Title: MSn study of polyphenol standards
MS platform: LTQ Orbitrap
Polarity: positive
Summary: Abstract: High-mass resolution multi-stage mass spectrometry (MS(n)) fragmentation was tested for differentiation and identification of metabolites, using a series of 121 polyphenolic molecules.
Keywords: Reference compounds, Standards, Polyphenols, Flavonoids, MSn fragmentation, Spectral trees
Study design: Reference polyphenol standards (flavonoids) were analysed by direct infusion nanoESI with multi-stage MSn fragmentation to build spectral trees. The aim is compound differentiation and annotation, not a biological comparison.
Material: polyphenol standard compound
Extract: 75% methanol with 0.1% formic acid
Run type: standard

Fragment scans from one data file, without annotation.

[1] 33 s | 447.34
strong (>30%): 428.837 431.083 430.086 389.300 321.201
medium (5-30%): 428.882 378.899 378.935 427.887 379.112

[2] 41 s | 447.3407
strong (>30%): 431.083 430.087 428.837
medium (5-30%): 389.300 321.201 428.883 378.899 427.888 378.935 311.007

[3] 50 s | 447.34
strong (>30%): 431.083 430.086 428.837 389.300
medium (5-30%): 428.883 321.202 378.898 427.888 379.112 378.935

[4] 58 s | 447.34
strong (>30%): 428.837 431.084 430.087 389.300 321.201
medium (5-30%): 428.883 378.899 378.935 427.888 379.112

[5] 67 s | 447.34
strong (>30%): 428.837 431.083 430.087 389.300 428.883
medium (5-30%): 321.202 378.899 427.890 378.935 379.111

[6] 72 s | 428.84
strong (>30%): 360.850 382.831 410.826 360.897
medium (5-30%): 341.017 339.116 192.866 157.135 166.159 248.927

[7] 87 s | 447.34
strong (>30%): 430.087 431.083 428.837 389.300
medium (5-30%): 321.202 428.882 378.899 378.935 427.888 379.112

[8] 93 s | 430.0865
strong (>30%): 342.016 343.012 341.016 360.850 382.832
medium (5-30%): 410.825 360.026 361.023 360.897 199.048

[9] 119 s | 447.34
strong (>30%): 431.083 430.087 428.837 389.300
medium (5-30%): 321.201 428.881 378.899 378.935 427.888 387.211

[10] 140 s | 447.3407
strong (>30%): 431.083 430.087 428.837 389.300
medium (5-30%): 321.202 428.883 378.899 427.889 311.008 378.935

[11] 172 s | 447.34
strong (>30%): 431.083 430.087 428.837 389.300
medium (5-30%): 321.202 428.882 378.899 378.935 427.889 379.112

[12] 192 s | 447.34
strong (>30%): 431.083 430.087 428.837 389.300
medium (5-30%): 321.202 428.882 378.899 379.112 427.888 242.962

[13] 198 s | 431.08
strong (>30%): 342.016 343.012 341.016
medium (5-30%): 360.027 361.023 359.027 339.126
weak (<5%): 267.322 201.995 408.736

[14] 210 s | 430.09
strong (>30%): 342.016 343.013 341.016 382.831 360.850
medium (5-30%): 410.827 360.896 360.026 361.023 199.047

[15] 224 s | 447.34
strong (>30%): 431.083 428.837 430.087 389.300
medium (5-30%): 321.201 428.882 378.899 427.889 378.936 379.112

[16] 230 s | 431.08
strong (>30%): 342.016 343.012 341.016
medium (5-30%): 360.027 361.023 359.026 339.117
weak (<5%): 414.087 377.402 131.834

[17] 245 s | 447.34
strong (>30%): 431.083 430.087 428.837 389.300
medium (5-30%): 321.202 378.899 428.882 379.111 378.936 427.889

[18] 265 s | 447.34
strong (>30%): 430.087 431.083 428.837 389.300
medium (5-30%): 321.202 428.882 378.899 427.889 379.112 378.935

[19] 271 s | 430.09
strong (>30%): 342.016 343.012 341.016 360.850 382.832
medium (5-30%): 410.826 360.027 360.896 361.024 359.027

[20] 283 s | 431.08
strong (>30%): 342.016 343.012 341.016
medium (5-30%): 360.026 361.023 359.026
weak (<5%): 244.870 365.361 199.045 248.222

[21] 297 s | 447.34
strong (>30%): 431.083 430.087 428.836
medium (5-30%): 389.300 321.201 428.882 378.899 378.935 427.888 311.007

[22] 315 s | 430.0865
strong (>30%): 342.016 343.012 341.016 382.832 360.850
medium (5-30%): 410.825 360.026 360.896 361.023 359.028

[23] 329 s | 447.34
strong (>30%): 431.083 430.086 428.836 389.300
medium (5-30%): 321.202 428.882 378.898 427.887 378.935 379.111

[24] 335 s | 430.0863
strong (>30%): 342.016 343.012 341.016
medium (5-30%): 360.027 361.023 359.027 199.043 267.114
weak (<5%): 427.246 155.806

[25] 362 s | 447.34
strong (>30%): 431.083 430.087 428.837 389.301
medium (5-30%): 321.202 428.883 378.898 283.262 427.889 378.935

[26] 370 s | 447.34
strong (>30%): 430.087 431.083 428.836
medium (5-30%): 389.300 321.201 428.883 378.898 283.261 427.890 378.935

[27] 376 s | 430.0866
strong (>30%): 342.016 343.012 341.016 382.831 360.850
medium (5-30%): 410.826 360.026 360.897 361.023 359.027

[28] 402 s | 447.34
strong (>30%): 431.083 428.836 430.086 283.262 389.300
medium (5-30%): 321.201 428.883 378.899 378.936 379.111

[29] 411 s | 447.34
strong (>30%): 431.083 428.836 430.086 283.261 389.300
medium (5-30%): 321.201 378.899 428.882 379.111 378.935

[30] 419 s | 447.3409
strong (>30%): 430.086 431.083 428.836 283.261 389.300
medium (5-30%): 321.201 378.899 215.126 428.882 379.112

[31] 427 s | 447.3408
strong (>30%): 431.084 430.086 428.836 283.262 389.300
medium (5-30%): 321.201 378.899 215.126 428.883 378.935

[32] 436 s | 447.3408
strong (>30%): 430.087 431.083 428.836 283.261 389.300
medium (5-30%): 321.201 215.126 428.882 378.898 379.111

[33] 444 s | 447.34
strong (>30%): 431.083 430.086 428.836 283.261 321.201 389.300
medium (5-30%): 215.126 428.883 378.899 379.111

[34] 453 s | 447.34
strong (>30%): 431.083 430.086 428.836 283.261 389.300
medium (5-30%): 321.202 215.126 428.883 378.899 199.132

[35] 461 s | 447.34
strong (>30%): 430.086 431.083 428.836 283.261 389.300 215.126
medium (5-30%): 321.201 199.132 428.883 378.898

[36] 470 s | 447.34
strong (>30%): 431.083 430.087 283.261 428.836 215.126 389.300
medium (5-30%): 288.215 321.202 199.132 415.227

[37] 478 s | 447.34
strong (>30%): 430.086 431.083 283.261 428.836 215.126 389.300
medium (5-30%): 199.132 415.226 288.215 321.202

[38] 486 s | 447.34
strong (>30%): 431.083 283.261 430.086 428.836 215.126 389.300
medium (5-30%): 199.132 288.215 400.340 415.227

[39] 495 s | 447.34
strong (>30%): 283.261 430.086 431.083 428.836 215.126 199.131 389.300 415.227
medium (5-30%): 400.340 288.215

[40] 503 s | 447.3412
strong (>30%): 283.261 431.083 430.086 428.836 215.126 199.132 389.300
medium (5-30%): 415.227 288.215 400.339
